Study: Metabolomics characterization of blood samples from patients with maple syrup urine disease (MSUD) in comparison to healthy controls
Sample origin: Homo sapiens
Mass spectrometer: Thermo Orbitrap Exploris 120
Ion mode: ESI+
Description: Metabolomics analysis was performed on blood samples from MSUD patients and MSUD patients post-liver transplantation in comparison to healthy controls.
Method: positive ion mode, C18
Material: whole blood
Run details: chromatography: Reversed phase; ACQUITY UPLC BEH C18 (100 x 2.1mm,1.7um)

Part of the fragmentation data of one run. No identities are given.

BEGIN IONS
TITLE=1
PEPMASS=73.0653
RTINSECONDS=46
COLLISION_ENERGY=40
53.0391 5
55.0186 5
55.0548 100
56.0501 16
56.0582 29
57.0341 8
58.0613 5
58.9951 3
61.0110 22
62.9900 5
71.0296 3
73.0652 44
END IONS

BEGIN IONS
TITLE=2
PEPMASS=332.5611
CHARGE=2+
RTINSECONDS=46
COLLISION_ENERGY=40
70.0656 7
97.0289 21
106.0300 4
112.2562 4
123.0554 100
124.0397 7
124.0577 8
136.0616 95
173.1281 4
217.8345 6
232.0840 7
348.0709 4
350.0662 5
428.0368 14
END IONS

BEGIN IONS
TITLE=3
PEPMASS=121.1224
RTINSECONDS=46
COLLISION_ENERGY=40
58.9952 51
65.0390 40
76.0216 74
77.0388 44
91.0547 65
93.0702 100
95.0491 46
103.0552 64
105.0696 33
107.0726 41
END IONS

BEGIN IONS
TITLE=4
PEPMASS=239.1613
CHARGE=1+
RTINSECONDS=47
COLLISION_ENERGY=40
97.0283 7
211.0279 6
239.1622 100
END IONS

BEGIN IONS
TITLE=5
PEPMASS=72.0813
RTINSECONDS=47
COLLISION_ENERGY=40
53.0391 4
55.0547 100
56.0580 4
57.0578 24
72.0812 66
END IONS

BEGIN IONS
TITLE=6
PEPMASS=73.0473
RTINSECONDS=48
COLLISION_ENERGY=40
53.0390 4
55.0184 7
55.0547 100
56.0501 20
56.0581 25
57.0340 7
58.0419 3
58.0613 3
61.0108 20
62.0242 3
62.9900 6
71.0297 9
73.0472 93
END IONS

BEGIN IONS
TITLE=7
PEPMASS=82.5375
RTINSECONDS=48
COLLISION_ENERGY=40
55.0548 84
62.0243 34
63.0230 5
71.0296 100
72.0282 13
80.0347 5
END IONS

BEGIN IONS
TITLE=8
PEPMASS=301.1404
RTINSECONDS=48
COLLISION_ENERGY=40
70.0658 21
84.0819 5
156.9730 6
180.9017 5
182.9902 8
228.9946 9
301.1391 100
END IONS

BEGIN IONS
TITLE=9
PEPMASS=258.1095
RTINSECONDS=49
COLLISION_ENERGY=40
60.0815 9
70.0659 5
84.0455 4
86.0966 14
98.9846 7
104.1071 100
105.1110 4
123.0556 26
125.0001 23
137.0448 16
184.0726 12
258.1089 35
END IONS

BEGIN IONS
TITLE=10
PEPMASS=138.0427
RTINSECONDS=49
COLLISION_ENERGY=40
94.0406 23
95.0444 54
110.0352 34
111.0387 100
120.0384 99
END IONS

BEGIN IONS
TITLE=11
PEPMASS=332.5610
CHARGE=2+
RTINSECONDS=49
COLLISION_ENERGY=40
70.0654 5
80.0498 4
97.0286 17
106.0286 5
123.0552 100
124.0389 4
124.0579 6
136.0615 91
137.0637 4
213.5635 4
232.0823 5
303.0392 5
348.0652 4
428.0361 11
END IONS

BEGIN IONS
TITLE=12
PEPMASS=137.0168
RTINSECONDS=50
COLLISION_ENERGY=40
82.0404 11
94.0402 56
110.0349 100
119.0351 89
END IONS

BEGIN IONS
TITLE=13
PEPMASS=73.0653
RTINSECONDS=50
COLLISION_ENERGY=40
53.0393 5
55.0184 7
55.0548 100
56.0502 17
56.0580 17
57.0341 10
58.0611 4
61.0108 24
62.0245 7
62.9902 7
71.0295 14
73.0652 44
END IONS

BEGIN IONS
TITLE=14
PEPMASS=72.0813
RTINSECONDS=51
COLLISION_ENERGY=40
53.0391 4
55.0548 100
57.0579 21
61.0111 5
72.0812 63
END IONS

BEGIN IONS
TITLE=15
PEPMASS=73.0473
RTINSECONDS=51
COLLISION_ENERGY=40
53.0392 4
55.0185 7
55.0548 100
56.0500 17
56.0578 15
57.0341 8
58.0415 3
61.0110 18
62.0245 3
62.9899 6
71.0295 17
73.0473 92
END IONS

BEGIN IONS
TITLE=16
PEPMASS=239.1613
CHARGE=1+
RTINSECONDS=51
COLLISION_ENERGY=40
93.0603 8
136.0754 11
137.0437 10
170.0288 11
211.0307 9
220.9973 9
239.1614 100
END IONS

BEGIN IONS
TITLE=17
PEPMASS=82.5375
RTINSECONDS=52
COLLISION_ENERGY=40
55.0548 49
62.0243 38
63.0235 5
71.0295 100
72.0280 14
80.0349 4
END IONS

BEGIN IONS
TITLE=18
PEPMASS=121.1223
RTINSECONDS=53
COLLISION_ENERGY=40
58.9960 66
65.0388 75
76.0223 87
77.0387 34
91.0548 82
93.0705 100
95.0497 50
98.0218 81
103.0550 93
107.0274 78
END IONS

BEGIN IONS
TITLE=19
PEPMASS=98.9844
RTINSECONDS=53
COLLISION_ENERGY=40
55.0545 1
79.0544 1
80.9741 1
81.0699 2
82.0138 1
98.9843 100
END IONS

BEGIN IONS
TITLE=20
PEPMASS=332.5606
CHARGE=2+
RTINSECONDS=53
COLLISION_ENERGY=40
56.0504 6
60.0447 6
70.0655 26
97.0287 11
104.0528 9
123.0550 100
124.0576 6
133.0625 7
136.0613 90
147.0768 6
215.0021 8
303.0560 9
313.0579 8
418.4084 6
END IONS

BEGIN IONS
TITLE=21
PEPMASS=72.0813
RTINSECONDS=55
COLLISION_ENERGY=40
53.0390 4
55.0548 100
56.0499 3
57.0579 20
61.0107 6
72.0812 62
END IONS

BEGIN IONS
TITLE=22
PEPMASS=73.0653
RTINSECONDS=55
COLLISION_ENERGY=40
53.0393 4
55.0184 6
55.0548 100
56.0500 20
56.0577 12
57.0340 8
58.0416 4
61.0109 19
62.0243 9
62.9903 5
71.0295 24
73.0652 43
END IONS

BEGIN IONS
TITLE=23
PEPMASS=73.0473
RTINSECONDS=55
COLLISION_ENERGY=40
53.0390 4
55.0182 4
55.0548 100
56.0499 17
56.0582 10
57.0339 7
58.0420 4
61.0110 16
62.0243 9
62.9903 5
71.0296 18
71.5303 3
73.0473 84
END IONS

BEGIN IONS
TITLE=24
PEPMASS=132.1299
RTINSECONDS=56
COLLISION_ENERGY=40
69.0703 7
86.0967 100
87.1003 7
90.0553 3
END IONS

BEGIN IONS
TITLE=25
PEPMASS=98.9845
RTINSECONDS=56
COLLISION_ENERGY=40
55.0549 1
79.0545 1
80.9742 2
81.0700 2
98.9843 100
END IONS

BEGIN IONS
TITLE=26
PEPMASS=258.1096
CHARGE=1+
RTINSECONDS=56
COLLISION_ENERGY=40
60.0812 7
70.0655 7
84.0813 3
86.0966 16
98.9844 4
104.1071 100
105.1103 5
124.9998 26
184.0738 10
258.1085 35
END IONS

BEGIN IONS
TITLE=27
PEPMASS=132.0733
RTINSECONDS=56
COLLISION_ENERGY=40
69.0703 7
86.0967 100
87.1005 7
END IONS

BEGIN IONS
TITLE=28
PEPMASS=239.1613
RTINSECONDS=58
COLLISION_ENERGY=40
136.0752 18
156.9760 13
193.0198 8
211.0336 21
229.0422 13
239.1622 100
END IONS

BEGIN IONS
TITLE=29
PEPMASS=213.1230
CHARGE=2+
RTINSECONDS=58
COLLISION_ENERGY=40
70.0656 100
71.0690 4
116.0703 14
213.1223 39
END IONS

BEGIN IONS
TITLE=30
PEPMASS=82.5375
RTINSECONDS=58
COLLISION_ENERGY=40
55.0548 37
62.0243 37
63.0231 5
71.0296 100
72.0284 12
END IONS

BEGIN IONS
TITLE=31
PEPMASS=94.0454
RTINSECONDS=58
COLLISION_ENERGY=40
53.0393 15
55.0549 3
62.0244 32
63.0233 3
67.0547 26
71.0296 100
72.0281 11
77.0395 22
80.0354 3
82.0146 7
94.0428 3
END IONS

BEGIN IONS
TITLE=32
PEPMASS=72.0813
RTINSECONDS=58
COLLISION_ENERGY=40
53.0392 4
55.0183 3
55.0548 100
56.0501 3
57.0579 16
61.0109 5
72.0812 59
END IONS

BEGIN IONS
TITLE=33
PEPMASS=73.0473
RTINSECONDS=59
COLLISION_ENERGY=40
53.0389 4
55.0183 7
55.0548 100
56.0501 17
56.0579 9
57.0339 7
58.0415 3
61.0108 17
62.0244 8
62.9901 6
71.0294 19
71.5301 4
73.0472 81
END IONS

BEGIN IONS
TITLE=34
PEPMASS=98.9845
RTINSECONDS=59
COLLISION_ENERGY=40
71.0493 1
79.0547 1
80.9740 2
81.0701 2
98.9843 100
END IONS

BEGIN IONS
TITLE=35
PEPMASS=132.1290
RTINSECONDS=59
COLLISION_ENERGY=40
69.0704 7
86.0967 100
87.1004 7
END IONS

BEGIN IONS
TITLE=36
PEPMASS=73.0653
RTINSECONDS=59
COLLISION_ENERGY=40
55.0184 5
55.0548 100
56.0503 13
56.0582 9
57.0339 7
61.0110 16
62.0245 6
62.9901 4
71.0296 20
73.0652 40
END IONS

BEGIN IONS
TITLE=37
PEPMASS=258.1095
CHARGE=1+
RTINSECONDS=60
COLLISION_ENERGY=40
60.0814 7
86.0969 16
98.9842 4
104.1071 100
105.1104 4
124.9998 24
184.0727 14
258.1093 37
END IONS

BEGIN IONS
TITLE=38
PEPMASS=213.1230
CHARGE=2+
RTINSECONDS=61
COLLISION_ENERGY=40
70.0656 100
116.0705 18
127.0871 3
213.1234 38
END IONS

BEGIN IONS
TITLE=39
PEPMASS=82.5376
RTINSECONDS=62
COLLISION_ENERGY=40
55.0548 38
62.0243 40
63.0230 4
71.0296 100
72.0281 12
80.0346 4
END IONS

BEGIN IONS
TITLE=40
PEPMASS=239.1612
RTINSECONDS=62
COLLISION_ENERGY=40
59.0167 10
136.0751 31
138.9643 13
156.9748 23
194.0451 18
239.1610 100
END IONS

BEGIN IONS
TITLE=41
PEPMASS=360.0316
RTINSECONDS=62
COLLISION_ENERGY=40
56.9219 19
70.0657 39
88.0661 22
108.9944 22
179.9682 25
214.0965 22
240.0659 21
360.0336 100
END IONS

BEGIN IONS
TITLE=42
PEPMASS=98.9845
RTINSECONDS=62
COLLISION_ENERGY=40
80.9740 2
81.0705 2
82.0138 1
98.9844 100
END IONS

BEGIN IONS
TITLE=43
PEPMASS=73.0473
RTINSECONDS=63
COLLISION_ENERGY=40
53.0390 4
55.0184 6
55.0548 100
56.0501 17
56.0581 9
57.0342 8
58.0418 4
61.0108 14
62.0245 6
62.9902 4
71.0296 15
73.0473 86
END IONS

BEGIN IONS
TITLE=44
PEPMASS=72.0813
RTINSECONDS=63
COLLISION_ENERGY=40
53.0393 3
55.0184 4
55.0548 100
57.0579 15
61.0109 6
72.0812 56
END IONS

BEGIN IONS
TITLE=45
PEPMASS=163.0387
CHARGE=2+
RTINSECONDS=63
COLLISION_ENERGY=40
53.0391 2
57.0703 4
60.0451 1
77.0390 5
79.0545 2
84.9601 3
95.0490 4
107.0495 1
121.0649 8
133.0280 17
133.0489 2
135.0440 16
145.0346 2
163.0387 100
END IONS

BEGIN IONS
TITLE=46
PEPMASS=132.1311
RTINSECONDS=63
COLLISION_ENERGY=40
69.0703 7
86.0967 100
87.1003 7
END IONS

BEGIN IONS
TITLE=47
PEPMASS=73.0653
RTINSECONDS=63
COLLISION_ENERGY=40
53.0394 4
55.0183 6
55.0548 100
56.0501 15
56.0581 9
57.0342 8
61.0110 19
62.0243 9
62.9902 4
71.0296 22
73.0652 47
END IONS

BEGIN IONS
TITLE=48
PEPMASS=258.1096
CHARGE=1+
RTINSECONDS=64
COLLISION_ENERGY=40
60.0814 7
86.0967 17
98.9838 3
104.1071 100
105.1098 4
124.9998 22
184.0728 12
212.0545 3
258.1093 35
END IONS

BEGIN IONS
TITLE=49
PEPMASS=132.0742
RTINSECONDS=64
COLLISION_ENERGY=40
69.0703 7
86.0967 100
87.1003 8
END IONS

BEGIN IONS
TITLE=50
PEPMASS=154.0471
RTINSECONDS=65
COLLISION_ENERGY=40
67.0545 26
70.0656 36
72.9380 46
81.0698 24
95.0847 17
111.0372 32
113.0092 20
113.9640 37
119.0720 19
131.0193 37
136.9311 41
154.0441 100
END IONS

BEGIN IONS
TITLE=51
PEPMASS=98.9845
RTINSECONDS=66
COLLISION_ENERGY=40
79.0546 1
80.9738 2
81.0702 2
98.9844 100
END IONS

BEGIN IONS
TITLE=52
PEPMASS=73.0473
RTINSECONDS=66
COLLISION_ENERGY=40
53.0392 4
55.0183 4
55.0548 100
56.0502 11
56.0578 8
57.0337 6
58.0415 4
61.0108 18
62.0242 4
62.9902 6
71.0296 15
71.5304 3
73.0473 83
END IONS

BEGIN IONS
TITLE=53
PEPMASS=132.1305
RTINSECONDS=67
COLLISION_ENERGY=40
69.0703 5
86.0967 100
87.1003 8
END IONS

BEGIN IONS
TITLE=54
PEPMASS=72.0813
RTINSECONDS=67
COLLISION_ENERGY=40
53.0392 4
55.0185 5
55.0548 100
57.0579 14
61.0110 8
72.0812 57
END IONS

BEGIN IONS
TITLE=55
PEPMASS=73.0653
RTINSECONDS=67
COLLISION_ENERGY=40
55.0184 5
55.0548 100
56.0503 12
56.0577 10
57.0341 6
58.0421 3
61.0110 17
62.0242 5
62.9900 4
71.0295 17
73.0653 36
END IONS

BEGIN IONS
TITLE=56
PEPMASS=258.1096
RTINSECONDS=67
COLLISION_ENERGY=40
60.0811 10
84.0444 4
86.0968 15
98.9841 4
104.1071 100
105.1104 4
124.9998 24
184.0729 11
258.1088 36
END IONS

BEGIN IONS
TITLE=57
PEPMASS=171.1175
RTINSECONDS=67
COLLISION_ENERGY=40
67.0547 4
70.9802 3
87.9940 4
88.9906 5
109.1016 4
124.1059 17
125.1121 100
126.1153 9
171.1167 5
END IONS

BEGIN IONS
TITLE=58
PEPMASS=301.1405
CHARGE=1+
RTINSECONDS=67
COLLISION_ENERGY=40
70.0654 14
156.9744 12
180.9019 17
216.2245 9
301.1386 100
END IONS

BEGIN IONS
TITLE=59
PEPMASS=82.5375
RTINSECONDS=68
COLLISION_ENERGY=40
55.0548 49
62.0244 37
63.0232 4
71.0296 100
72.0283 13
80.0354 3
80.0586 3
END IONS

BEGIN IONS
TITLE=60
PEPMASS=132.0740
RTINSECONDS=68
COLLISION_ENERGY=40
86.0967 100
87.1004 7
END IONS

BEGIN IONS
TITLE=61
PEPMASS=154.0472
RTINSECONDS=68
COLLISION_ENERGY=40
67.0545 62
70.0653 95
72.9375 85
76.9649 38
82.0658 33
91.0543 33
96.0210 30
109.1002 37
113.0083 56
113.9642 48
119.0718 62
127.0867 76
131.0183 100
136.9307 89
END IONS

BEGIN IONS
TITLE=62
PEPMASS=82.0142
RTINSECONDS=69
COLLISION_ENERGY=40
55.0548 34
56.9653 5
62.0243 41
71.0295 100
80.0351 6
82.0144 10
END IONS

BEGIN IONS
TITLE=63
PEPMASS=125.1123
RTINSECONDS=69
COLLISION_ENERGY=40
65.0827 3
84.9599 27
98.8601 3
105.0674 4
106.0734 14
107.0795 14
108.0446 5
125.1123 100
END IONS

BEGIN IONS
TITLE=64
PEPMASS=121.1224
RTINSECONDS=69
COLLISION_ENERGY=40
58.9957 35
65.0388 60
76.0220 83
77.0394 37
79.0552 52
91.0544 42
93.0703 100
95.0496 44
103.0543 48
104.0582 69
END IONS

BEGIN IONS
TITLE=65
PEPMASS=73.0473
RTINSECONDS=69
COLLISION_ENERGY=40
53.0390 5
55.0186 6
55.0548 100
56.0502 9
56.0579 10
57.0342 7
58.0418 5
61.0110 17
62.0243 6
62.9899 6
71.0297 15
73.0473 88
END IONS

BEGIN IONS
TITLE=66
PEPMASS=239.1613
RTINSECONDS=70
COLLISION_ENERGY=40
91.0543 9
136.0749 26
180.9021 9
239.1614 100
END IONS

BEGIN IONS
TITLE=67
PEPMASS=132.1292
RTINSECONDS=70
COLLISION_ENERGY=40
86.0967 100
87.1003 8
END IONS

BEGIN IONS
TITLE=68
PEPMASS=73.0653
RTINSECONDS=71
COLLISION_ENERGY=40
55.0185 6
55.0548 100
56.0501 9
56.0583 9
57.0341 5
61.0112 18
62.0244 4
62.9901 6
71.0297 13
73.0653 43
END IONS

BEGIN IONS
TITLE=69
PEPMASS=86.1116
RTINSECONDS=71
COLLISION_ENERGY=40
53.0027 7
56.0501 6
57.0579 23
58.0659 8
67.0546 3
68.9826 13
69.0340 3
69.0703 100
70.0737 5
71.0733 3
END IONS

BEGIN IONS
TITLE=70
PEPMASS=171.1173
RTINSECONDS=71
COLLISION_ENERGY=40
87.9942 3
107.0010 3
107.0798 3
124.1059 17
125.1120 100
126.1152 7
129.0209 3
171.1172 5
END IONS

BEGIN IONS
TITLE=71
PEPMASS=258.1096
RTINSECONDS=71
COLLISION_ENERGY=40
60.0816 6
86.0969 18
92.1288 3
98.9852 4
104.1072 100
105.1107 5
124.9999 23
184.0730 11
258.1094 36
END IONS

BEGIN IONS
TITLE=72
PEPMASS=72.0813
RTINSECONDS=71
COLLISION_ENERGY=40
53.0393 3
55.0185 4
55.0548 100
57.0579 13
61.0108 7
72.0812 54
END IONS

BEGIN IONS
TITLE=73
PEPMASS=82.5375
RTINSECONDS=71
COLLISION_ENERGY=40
55.0548 48
62.0243 38
63.0232 4
71.0296 100
72.0282 12
80.0348 4
END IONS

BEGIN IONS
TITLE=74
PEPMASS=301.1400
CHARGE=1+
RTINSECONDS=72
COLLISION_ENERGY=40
113.9568 9
180.8985 9
192.0795 8
301.1393 100
END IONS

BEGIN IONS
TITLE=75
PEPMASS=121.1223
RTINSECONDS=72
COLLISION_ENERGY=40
65.0388 70
76.0217 72
91.0546 78
93.0696 100
103.0549 59
104.0581 95
105.0695 77
END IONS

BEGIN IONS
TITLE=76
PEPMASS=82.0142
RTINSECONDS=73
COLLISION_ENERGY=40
55.0548 31
56.9653 5
62.0243 33
71.0295 100
80.0348 6
82.0142 9
END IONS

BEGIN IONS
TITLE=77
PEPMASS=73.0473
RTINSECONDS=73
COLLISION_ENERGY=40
53.0393 4
55.0183 5
55.0548 100
56.0502 10
56.0582 9
57.0341 5
61.0110 20
62.0244 4
62.9901 6
71.0296 13
73.0472 82
END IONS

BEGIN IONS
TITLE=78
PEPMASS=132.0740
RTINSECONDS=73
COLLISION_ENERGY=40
86.0967 100
87.1003 7
END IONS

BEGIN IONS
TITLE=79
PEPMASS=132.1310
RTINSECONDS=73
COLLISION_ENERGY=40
86.0967 100
87.1003 8
END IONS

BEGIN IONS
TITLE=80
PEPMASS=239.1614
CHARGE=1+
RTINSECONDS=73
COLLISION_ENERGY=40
80.0877 7
89.0594 8
136.0760 35
239.1620 100
END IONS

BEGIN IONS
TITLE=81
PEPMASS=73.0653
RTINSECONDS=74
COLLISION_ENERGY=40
53.0393 4
55.0183 5
55.0548 100
56.0502 11
56.0578 10
57.0341 6
58.0418 5
61.0109 18
62.9902 4
71.0293 9
73.0652 45
END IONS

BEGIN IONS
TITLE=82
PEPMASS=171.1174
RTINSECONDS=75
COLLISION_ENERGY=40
107.0790 3
124.1058 17
125.1121 100
126.1151 9
171.1174 5
END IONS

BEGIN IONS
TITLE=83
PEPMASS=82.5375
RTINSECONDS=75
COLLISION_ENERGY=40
55.0548 48
62.0243 39
63.0232 5
71.0295 100
72.0281 12
END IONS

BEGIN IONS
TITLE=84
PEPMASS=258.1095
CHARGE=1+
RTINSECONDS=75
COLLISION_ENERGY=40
60.0815 6
70.0654 5
86.0968 17
98.9842 5
104.1071 100
105.1109 4
125.0000 25
184.0737 10
258.1095 36
END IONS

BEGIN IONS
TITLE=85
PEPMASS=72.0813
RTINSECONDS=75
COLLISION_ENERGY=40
53.0391 4
55.0183 3
55.0548 100
57.0579 14
61.0111 9
72.0812 56
END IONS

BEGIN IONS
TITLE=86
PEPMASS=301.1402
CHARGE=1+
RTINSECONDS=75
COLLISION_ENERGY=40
70.0656 8
86.0117 5
154.1135 7
177.9959 5
180.1743 6
180.9055 6
301.1386 100
END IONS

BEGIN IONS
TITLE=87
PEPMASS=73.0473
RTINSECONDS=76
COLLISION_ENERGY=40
53.0392 5
55.0185 5
55.0548 100
56.0501 12
56.0581 7
57.0340 6
58.0420 3
61.0109 18
62.0244 7
62.9901 7
71.0294 11
73.0473 89
END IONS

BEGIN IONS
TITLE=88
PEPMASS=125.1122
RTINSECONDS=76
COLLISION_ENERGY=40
84.9600 10
97.0950 4
98.1014 4
105.0670 3
106.0733 15
107.0791 14
108.0453 2
108.0843 3
125.1122 100
END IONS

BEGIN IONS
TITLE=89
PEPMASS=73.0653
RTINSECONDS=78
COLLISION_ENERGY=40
53.0390 6
55.0184 4
55.0548 100
56.0502 8
56.0582 7
57.0340 4
61.0110 18
62.0243 3
62.9900 4
71.0296 9
73.0651 41
END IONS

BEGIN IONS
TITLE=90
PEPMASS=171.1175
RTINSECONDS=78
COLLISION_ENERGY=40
107.0789 3
124.1058 17
125.1120 100
126.1154 7
171.1171 4
END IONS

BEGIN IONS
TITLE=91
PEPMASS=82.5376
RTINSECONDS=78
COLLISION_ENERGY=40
55.0548 56
62.0244 45
63.0232 4
71.0296 100
72.0282 14
80.0345 5
END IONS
